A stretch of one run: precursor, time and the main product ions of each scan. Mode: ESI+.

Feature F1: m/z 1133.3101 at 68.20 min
mz,intensity
361.0244,46
359.0296,45
357.0672,58
356.0695,44
355.0682,51
299.0608,52
239.0942,40
225.0421,61
221.0836,91
149.0443,100

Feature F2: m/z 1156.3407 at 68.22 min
mz,intensity
1139.1503,100
1096.9017,34
1095.6915,21
1072.7101,26
1057.4337,78
1004.7904,28
670.7010,26
430.1776,31
429.1437,28
354.3177,22

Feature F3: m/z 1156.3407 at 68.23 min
mz,intensity
1138.1998,100
1121.0217,63
1120.1693,38
1112.5067,34
1097.4734,30
1090.9728,32
1060.4821,34
988.2609,32
429.0073,42
355.1525,34

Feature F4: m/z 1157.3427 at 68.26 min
mz,intensity
1142.1857,67
1141.0754,85
1114.3422,100
1113.5612,71
852.8558,50
826.8123,51
506.2827,49
431.1214,79
430.0853,58
357.1691,54

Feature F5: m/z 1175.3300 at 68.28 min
mz,intensity
1175.3209,100
1157.1453,46
1145.7499,15
1140.1021,27
1118.6919,15
1112.0854,18
1092.9126,14
1064.3062,14
772.7310,15
548.4343,16

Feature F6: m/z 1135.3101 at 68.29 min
mz,intensity
361.0251,49
299.0619,47
287.0059,45
227.0384,63
226.0424,47
225.0418,57
223.0798,44
221.0831,59
151.0413,54
149.0443,100

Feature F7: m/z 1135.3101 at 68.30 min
mz,intensity
433.1123,79
432.0756,100
431.0910,96
430.0850,50
359.0224,42
358.0256,69
357.0423,85
356.0460,52
355.0546,43
342.9936,39

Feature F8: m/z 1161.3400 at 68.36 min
mz,intensity
1144.2065,53
1143.0067,100
1102.2603,42
1100.6240,38
1047.9965,36
914.7318,29
908.0419,25
877.0945,31
506.4841,36
429.2679,26

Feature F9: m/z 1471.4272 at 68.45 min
mz,intensity
1436.2850,24
1424.0829,7
1423.4287,100
1414.2505,11
1398.5364,9
1201.2628,18
1127.4720,6
1053.3547,9
873.5165,27
599.6448,42

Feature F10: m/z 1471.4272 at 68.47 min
mz,intensity
1453.3038,16
1422.4480,100
1421.4246,7
1420.6689,3
1355.2554,9
1200.5623,11
1163.2365,4
1075.3202,8
879.5651,7
751.7617,7

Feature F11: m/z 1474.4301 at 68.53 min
mz,intensity
1474.4286,53
1425.5675,97
1424.8442,99
1414.5142,30
1201.2889,32
980.4153,35
875.5435,100
873.6354,48
601.6343,35
577.7933,31

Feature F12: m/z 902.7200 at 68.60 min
mz,intensity
647.5916,9
624.5712,25
623.5753,59
622.5817,39
621.6128,100
620.6136,24
619.5973,60
601.6447,5
599.6335,7
597.6208,6

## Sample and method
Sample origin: Mus musculus
MS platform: LTQ Orbitrap Velos
Preparation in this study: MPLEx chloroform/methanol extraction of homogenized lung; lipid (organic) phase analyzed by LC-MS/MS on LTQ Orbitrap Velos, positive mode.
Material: lung
Treatment: mock infection (PBS)
Method: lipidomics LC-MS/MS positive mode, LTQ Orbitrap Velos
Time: 4 days
Data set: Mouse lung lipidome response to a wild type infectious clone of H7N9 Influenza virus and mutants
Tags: omics, lipidomics, H7N9
MassIVE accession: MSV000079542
